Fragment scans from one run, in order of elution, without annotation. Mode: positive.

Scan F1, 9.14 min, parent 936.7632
50-100%	936.7570
15-50%	901.7247
4-15%	575.5015 591.4982 919.7467
0-4%	309.2202 575.5338 589.4824 599.5040 615.4950 621.4835 623.5109 637.4885 639.5142 645.4906 649.5109 663.4915 680.5435

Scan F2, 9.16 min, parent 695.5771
50-100%	580.5360 695.5855
4-15%	309.2402 327.2520 369.3504
0-4%	579.5238

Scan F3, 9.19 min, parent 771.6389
50-100%	184.0720 706.4625 711.5653 730.4332
15-50%	59.0629 664.3873 689.5718 712.6034 713.5776 753.6040
4-15%	149.1355 184.0876 195.0390 385.0093 709.5397 713.5627 736.5220 753.6737

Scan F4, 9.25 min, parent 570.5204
50-100%	165.0913 570.5228
15-50%	142.1609
4-15%	195.0369 552.3030
0-4%	553.4231

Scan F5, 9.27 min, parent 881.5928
50-100%	687.5681
15-50%	881.6011
0-4%	217.0213

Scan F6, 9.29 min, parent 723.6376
50-100%	723.6389
4-15%	59.0653 663.4532
0-4%	339.2962 424.3886 495.2640 551.3168 591.3718 607.3774 607.4056 636.6597 687.5606 688.6374

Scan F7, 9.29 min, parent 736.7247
50-100%	736.7260
15-50%	431.2809 549.4871 701.5739
4-15%	59.0644 179.0009 194.9987 437.3682 449.2955 463.3798 465.3896 521.4578 577.5208 683.5636 719.5778
0-4%	367.2841 369.3519 718.7264

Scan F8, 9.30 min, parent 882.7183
50-100%	571.4699 573.4858
15-50%	599.4999 623.5015 865.6934
4-15%	195.0371 547.4724 575.5009 600.5063 611.4667 688.5685 847.6778 864.7565
0-4%	184.0746 585.4475 587.4751 604.5329

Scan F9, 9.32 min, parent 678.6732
50-100%	660.6639 678.6755
15-50%	264.2687
4-15%	252.2635 580.5311 642.6529
0-4%	328.3166 580.5586

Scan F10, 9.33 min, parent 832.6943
50-100%	521.4568
15-50%	573.4882 649.5160 773.5099 815.6808
4-15%	184.0722 547.4778 575.4918 587.4664 601.5082
0-4%	519.4286 519.8129 545.4527 549.4865 561.4414 603.5464 814.6860

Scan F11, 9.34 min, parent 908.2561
50-100%	908.2574
4-15%	355.0709 429.0904 431.0850 597.4853
0-4%	222.0857 281.0484 282.0496 311.2934 341.0105 343.0153 356.0600 357.0668 357.0755 416.0273 430.0831 599.5169 905.7650

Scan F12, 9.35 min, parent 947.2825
50-100%	947.2871
15-50%	621.4869
0-4%	59.0622

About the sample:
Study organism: Homo sapiens/Rattus norvegicus
Method: QTOF positive mode
Data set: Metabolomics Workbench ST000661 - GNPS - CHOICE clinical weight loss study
